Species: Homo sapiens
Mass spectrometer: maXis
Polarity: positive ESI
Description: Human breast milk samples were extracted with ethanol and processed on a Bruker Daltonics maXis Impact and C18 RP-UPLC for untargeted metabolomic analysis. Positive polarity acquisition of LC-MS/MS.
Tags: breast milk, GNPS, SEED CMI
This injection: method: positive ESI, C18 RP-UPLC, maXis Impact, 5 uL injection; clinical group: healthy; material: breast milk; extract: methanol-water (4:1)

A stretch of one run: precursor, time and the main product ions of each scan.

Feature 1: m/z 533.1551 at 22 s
strong (>30%): 191.038 272.065 353.090 362.096
medium (5-30%): 182.033 200.044 261.027 263.060 279.039 281.072 321.050 344.087
weak (<5%): 332.087 363.060 363.101 381.072

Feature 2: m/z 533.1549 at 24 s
strong (>30%): 191.038 272.065 353.091 362.096
medium (5-30%): 182.034 200.044 261.025 263.060 279.037 281.070 321.048 344.086 363.098
weak (<5%): 363.061 381.071

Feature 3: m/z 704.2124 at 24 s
strong (>30%): 365.105
medium (5-30%): 163.060 353.091 362.096 366.109
weak (<5%): 145.050 325.114

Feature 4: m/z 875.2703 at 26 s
strong (>30%): 362.097
medium (5-30%): 363.098 533.156
weak (<5%): 353.091

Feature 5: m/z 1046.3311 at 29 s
strong (>30%): 362.097 533.154
medium (5-30%): 163.061 325.114 363.100 365.105 533.656 534.157
weak (<5%): 343.124

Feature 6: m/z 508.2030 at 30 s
strong (>30%): 120.081 166.086
medium (5-30%): 121.084 149.060 167.091 365.107
weak (<5%): 103.056

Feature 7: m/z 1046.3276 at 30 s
strong (>30%): 362.097 533.154
medium (5-30%): 163.058 325.115 343.122 363.100 365.105 533.656 534.157

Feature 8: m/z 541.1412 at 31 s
strong (>30%): 277.001 379.035 397.044
medium (5-30%): 127.037 145.047 234.994 271.047 275.001 278.002 280.049 281.056 295.010 319.012 336.025 337.018 338.020 365.103 415.048

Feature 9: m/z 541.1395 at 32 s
strong (>30%): 277.002 295.013 337.025 379.036 397.044
medium (5-30%): 91.040 145.051 163.057 199.027 253.003 277.053 278.004 278.996 289.004 365.109 395.053 456.060 499.069

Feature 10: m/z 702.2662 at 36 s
strong (>30%): 163.061 362.097
medium (5-30%): 145.050 272.066 281.071 325.113 343.123 353.092 365.106
weak (<5%): 191.039 263.063 344.088 363.097

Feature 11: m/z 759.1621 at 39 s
strong (>30%): 261.028 279.038 321.047 417.054 435.056 483.104 603.143
medium (5-30%): 262.030 291.034 297.042 321.085 322.049 365.035 393.070 419.046 437.061 543.124 604.141

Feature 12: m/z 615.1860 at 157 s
strong (>30%): 337.104
medium (5-30%): 204.037 287.049 301.070 302.079 338.105 339.114 355.884 365.280 442.822 449.958 505.931 506.760 510.961
weak (<5%): 195.026 279.004 363.031 465.927

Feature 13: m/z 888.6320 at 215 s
strong (>30%): 183.150 286.178
medium (5-30%): 120.082 189.121 191.116 211.146 212.105 219.119 287.182 347.167 348.156 385.243 422.778 473.222 477.203 643.997 765.017 773.859

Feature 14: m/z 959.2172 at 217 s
strong (>30%): 286.177
medium (5-30%): 183.148 189.122 211.144 287.179 385.246 858.396 858.901
weak (<5%): 859.408 888.164

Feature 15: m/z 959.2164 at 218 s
strong (>30%): 286.175
medium (5-30%): 183.150 189.122 211.143 287.179
weak (<5%): 143.117 212.155 288.180 858.906

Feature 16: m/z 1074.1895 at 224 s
strong (>30%): 286.176
medium (5-30%): 183.147 189.121 211.144 212.147 244.095 287.180 288.181 385.244 812.693 940.113 979.122 979.468
weak (<5%): 599.392 903.874 939.770 970.134 978.795

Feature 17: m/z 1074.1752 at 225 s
strong (>30%): 286.177
medium (5-30%): 169.131 183.148 189.125 211.143 287.181 288.172 385.248 401.233 775.009 896.409 946.093
weak (<5%): 686.402 765.924 940.094 940.415 979.466 979.792

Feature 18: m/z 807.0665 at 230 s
strong (>30%): 183.151 211.143 286.175
medium (5-30%): 159.110 184.156 197.126 214.883 232.094 252.130 287.173 302.137 320.996 347.121 389.165 437.841 630.287 640.982 717.353

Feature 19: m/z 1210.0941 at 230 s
strong (>30%): 286.178 287.180 1210.103
medium (5-30%): 175.042 183.150 211.144 355.035 356.050 385.248 533.229 602.232 835.013 900.821 943.936 1009.489 1018.000 1067.536 1068.013

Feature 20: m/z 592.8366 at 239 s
strong (>30%): 120.082 157.097 198.124 217.132 226.120 244.167 286.137 444.240 582.364
medium (5-30%): 115.088 129.102 169.134 313.192 339.205 341.144 416.244 484.786 507.222

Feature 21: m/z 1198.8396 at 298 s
strong (>30%): 226.118 244.167 323.169 436.257 469.277 687.381 687.886
medium (5-30%): 110.071 211.146 257.131 408.259 440.244 493.277 511.289 598.295 606.361 688.381 697.368

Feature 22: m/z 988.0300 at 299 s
strong (>30%): 183.148 211.142 226.119 511.283
medium (5-30%): 115.087 212.149 260.108 323.172 327.172 342.176 354.173 436.254 453.241 483.294 507.223 697.369 812.436 830.972

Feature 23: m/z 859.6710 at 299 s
strong (>30%): 129.103 183.149 211.144 226.119 323.174 354.176 507.223
medium (5-30%): 197.128 198.126 309.155 327.167 356.189 359.213 396.223 448.224 453.278 511.281 624.376

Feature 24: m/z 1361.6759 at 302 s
strong (>30%): 183.150 211.144 226.119 436.258 453.246
medium (5-30%): 169.135 198.126 227.119 228.138 268.163 323.174 425.255 437.213 473.236 578.290 624.365 683.375 1059.605

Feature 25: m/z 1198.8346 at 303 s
strong (>30%): 226.119
medium (5-30%): 183.151 197.126 198.124 211.146 230.111 323.169 436.254 470.240 511.283 624.371 687.385 687.885 694.391 862.473 946.550 1059.627 1060.624

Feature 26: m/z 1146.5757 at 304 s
strong (>30%): 183.150 211.144 226.119 410.240 436.252
medium (5-30%): 101.071 136.077 268.169 323.170 327.164 342.185 354.178 412.260 511.290 598.302 624.379 816.655 1143.646

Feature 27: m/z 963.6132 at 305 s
strong (>30%): 183.149 211.145 226.118
medium (5-30%): 110.070 115.088 169.133 198.123 226.155 245.131 318.141 323.173 340.180 354.178 436.249 470.250 507.225 511.284 917.451

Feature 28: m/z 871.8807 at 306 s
strong (>30%): 183.150 211.143 226.119
medium (5-30%): 110.071 115.085 136.075 198.122 200.139 217.131 226.160 268.169 309.154 323.171 340.165 354.173 410.243 436.235 535.326

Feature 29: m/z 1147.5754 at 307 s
strong (>30%): 183.149 211.145 226.120 339.201 436.253 511.292
medium (5-30%): 110.073 197.129 198.123 261.123 282.181 354.176 367.229 408.253 410.246 453.247 598.296 1143.657

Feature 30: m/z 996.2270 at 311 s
strong (>30%): 183.149 198.124 211.143 226.118 268.129 323.174 354.177 624.371
medium (5-30%): 286.141 371.232 381.212 399.224 436.256 453.243 507.219 511.285 697.372 862.481

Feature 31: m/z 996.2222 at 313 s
strong (>30%): 169.134 183.150 198.125 211.144 226.119 268.130 286.140 323.167 354.175 381.213 399.223 436.255 624.370 697.372
medium (5-30%): 227.122 280.168 415.257 453.245

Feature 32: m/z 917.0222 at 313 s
strong (>30%): 183.150 211.145 226.118
medium (5-30%): 110.072 115.086 197.127 198.123 205.122 217.132 280.168 323.176 354.174 436.260 453.244 507.223 511.291 640.372 753.446

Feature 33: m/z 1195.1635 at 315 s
strong (>30%): 183.148 211.147 226.116 268.130 286.140 323.168 381.213 436.254 511.288 784.951
medium (5-30%): 257.122 354.184 399.224 426.232 452.284 470.244 1060.605 1143.651

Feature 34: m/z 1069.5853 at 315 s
strong (>30%): 183.149 211.144 226.120 323.170 436.257 511.282 624.371
medium (5-30%): 101.071 198.123 282.181 354.178 388.159 470.240 640.383 640.890 697.364 729.399 753.445

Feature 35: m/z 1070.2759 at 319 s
strong (>30%): 183.149 211.144 226.118 252.112
medium (5-30%): 110.071 197.130 217.134 226.154 309.154 323.169 325.186 339.203 354.177 470.243 511.285 697.365 753.442 889.527

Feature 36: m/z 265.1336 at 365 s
strong (>30%): 229.113 247.121 265.131
medium (5-30%): 82.981 159.047 165.041 211.100 213.086 248.129
weak (<5%): 118.989 121.994 133.015 180.174 229.179

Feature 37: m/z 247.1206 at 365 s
strong (>30%): 211.100 247.122
medium (5-30%): 93.959 165.011 167.032 175.064 178.135 189.114 200.040 229.074 229.112

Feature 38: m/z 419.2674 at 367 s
strong (>30%): 247.122 265.133
medium (5-30%): 211.101 229.111 248.124 266.134 283.142

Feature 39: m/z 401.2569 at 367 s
strong (>30%): 247.122 265.132
medium (5-30%): 211.103 229.111 249.152 266.136 283.144
weak (<5%): 248.130

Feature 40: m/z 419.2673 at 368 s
strong (>30%): 247.122 265.132
medium (5-30%): 211.100 229.111 248.124 266.135 283.143

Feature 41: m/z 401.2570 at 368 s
strong (>30%): 247.121 265.132
medium (5-30%): 211.100 229.113 249.153 266.135 283.141

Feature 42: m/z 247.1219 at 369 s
strong (>30%): 229.113 247.122
medium (5-30%): 82.980 121.016 124.087 135.019 157.015 167.068 173.013 175.025 177.039 211.096 225.117 231.144 241.114

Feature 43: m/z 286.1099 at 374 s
strong (>30%): 229.110 247.120 265.132
medium (5-30%): 98.984 122.060 124.997 149.012 167.026 170.998 180.961 184.999 193.039 211.100 261.110 265.260 266.135 274.013 283.142

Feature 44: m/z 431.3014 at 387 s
strong (>30%): 167.023 203.110 223.050 275.153 294.195 331.179 349.187
medium (5-30%): 112.028 131.001 149.013 185.034 224.053 239.133 257.142 257.211 293.165 332.181 350.195

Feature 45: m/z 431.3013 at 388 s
strong (>30%): 149.013 167.024 203.112 223.049 275.151 331.178 349.189
medium (5-30%): 112.029 131.001 191.022 212.118 224.057 239.129 257.140 276.166 293.166 294.165 294.193

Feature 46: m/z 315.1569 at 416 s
strong (>30%): 257.143 275.153 293.163
medium (5-30%): 105.033 239.135 269.086 271.096 273.112 276.156 291.128
weak (<5%): 140.983 149.057 165.042 203.045 311.170

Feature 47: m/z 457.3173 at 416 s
strong (>30%): 275.153 293.163
medium (5-30%): 239.132 257.143 276.156 277.185 311.173
weak (<5%): 294.168

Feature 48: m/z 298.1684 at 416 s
strong (>30%): 257.142 275.152 293.163
medium (5-30%): 105.068 202.864 239.133 240.135 258.144 261.139 276.154 279.143 294.163
weak (<5%): 95.095 135.119 139.111 261.977 293.127 296.161

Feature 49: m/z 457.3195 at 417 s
strong (>30%): 275.153 293.164
medium (5-30%): 239.133 257.142 276.156 277.185 294.167 311.174

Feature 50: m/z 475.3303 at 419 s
strong (>30%): 275.153 293.165
medium (5-30%): 239.133 257.142 276.156 294.169 311.175

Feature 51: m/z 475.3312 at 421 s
strong (>30%): 275.152 293.163
medium (5-30%): 239.131 257.144 276.157 294.163
weak (<5%): 311.172

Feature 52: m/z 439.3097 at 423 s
strong (>30%): 275.153 293.166
medium (5-30%): 239.133 257.141 276.154 294.165 311.172

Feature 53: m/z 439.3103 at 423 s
strong (>30%): 275.153 293.162
medium (5-30%): 239.134 257.141 276.157 294.166
weak (<5%): 311.182

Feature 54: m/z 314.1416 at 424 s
strong (>30%): 275.154 293.164
medium (5-30%): 91.055 105.030 130.986 149.059 151.022 160.991 176.992 239.135 257.139 265.017 271.104 276.160 277.189 291.129 294.174 311.177

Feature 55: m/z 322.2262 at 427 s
strong (>30%): 131.001 167.023 223.053 303.185
medium (5-30%): 94.075 112.026 117.091 121.035 134.998 149.012 161.134 185.037 267.163 285.176 286.178 286.239 304.185 320.229

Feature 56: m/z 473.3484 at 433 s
strong (>30%): 167.022 217.126 223.050 303.184 322.225 359.212 377.221
medium (5-30%): 112.031 131.003 149.012 226.133 267.163 285.175 285.244 321.197 322.728 360.216 378.225

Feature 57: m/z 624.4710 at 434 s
strong (>30%): 325.235 622.030
medium (5-30%): 217.127 223.049 303.185 322.226 322.728 326.239 377.221 540.006
weak (<5%): 359.211 477.992

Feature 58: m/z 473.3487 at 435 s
strong (>30%): 167.023 217.126 223.049 285.174 303.184 359.207 377.223
medium (5-30%): 112.028 131.003 149.013 267.162 285.241 304.189 321.195 322.222 322.730 341.203 360.211

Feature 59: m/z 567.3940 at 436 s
strong (>30%): 301.169 303.185
medium (5-30%): 265.141 267.160 283.160 285.174 302.170 304.188 321.193 567.396
weak (<5%): 286.180 339.226 377.220 565.334

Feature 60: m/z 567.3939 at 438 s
strong (>30%): 301.172 303.185
medium (5-30%): 167.022 267.163 283.160 285.171 302.170 304.190 321.199 359.208 551.393 567.394
weak (<5%): 325.236 330.208 341.197 370.924 373.673 450.786

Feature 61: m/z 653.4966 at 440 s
strong (>30%): 325.235 351.251
medium (5-30%): 326.239 352.253
weak (<5%): 303.181 327.250

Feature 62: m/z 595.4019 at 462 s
strong (>30%): 317.179 335.190
medium (5-30%): 318.182 336.194

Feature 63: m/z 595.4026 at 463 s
strong (>30%): 317.178 335.189
medium (5-30%): 318.180 336.192
weak (<5%): 337.202

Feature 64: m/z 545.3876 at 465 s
strong (>30%): 317.178 335.191
medium (5-30%): 318.185 336.191
weak (<5%): 319.185

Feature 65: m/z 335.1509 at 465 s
strong (>30%): 317.178
medium (5-30%): 110.973 117.972 142.980 153.026 161.011 165.013 167.015 171.001 172.990 174.991 182.995 185.005 189.047 191.001 203.034 329.116 333.151

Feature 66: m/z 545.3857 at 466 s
strong (>30%): 317.179 335.192
medium (5-30%): 318.181 336.196 337.195 353.198 528.488

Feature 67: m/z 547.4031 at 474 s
strong (>30%): 311.190 329.199
medium (5-30%): 293.179 312.196 330.204

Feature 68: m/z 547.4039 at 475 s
strong (>30%): 311.189 329.200
medium (5-30%): 293.181 312.194 313.194 330.200

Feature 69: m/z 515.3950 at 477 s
strong (>30%): 167.027 223.050 231.144 331.217 332.220 350.259 387.245
medium (5-30%): 95.086 131.003 224.057 240.144 295.200 313.209 313.271 349.225 350.759 388.244 405.250

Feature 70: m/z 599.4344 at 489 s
strong (>30%): 337.205
medium (5-30%): 319.192 338.209 355.215

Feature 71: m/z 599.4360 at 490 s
strong (>30%): 337.205
medium (5-30%): 319.195 338.211 355.216 356.224

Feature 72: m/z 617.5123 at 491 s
strong (>30%): 334.171 335.168 337.167 540.010 617.513
medium (5-30%): 174.991 189.006 203.021 225.041 231.032 239.057 333.145 336.170 338.171 339.165 352.181 353.181 354.179

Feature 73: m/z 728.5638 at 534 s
strong (>30%): 184.074
medium (5-30%): 337.277 339.287
weak (<5%): 294.305 338.273 365.100 392.292 630.604

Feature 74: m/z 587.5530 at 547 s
strong (>30%): 587.549
medium (5-30%): 169.029 184.073 264.271 316.872 321.232 395.149 475.170 497.170 527.951 558.027 567.021
weak (<5%): 270.125 331.940
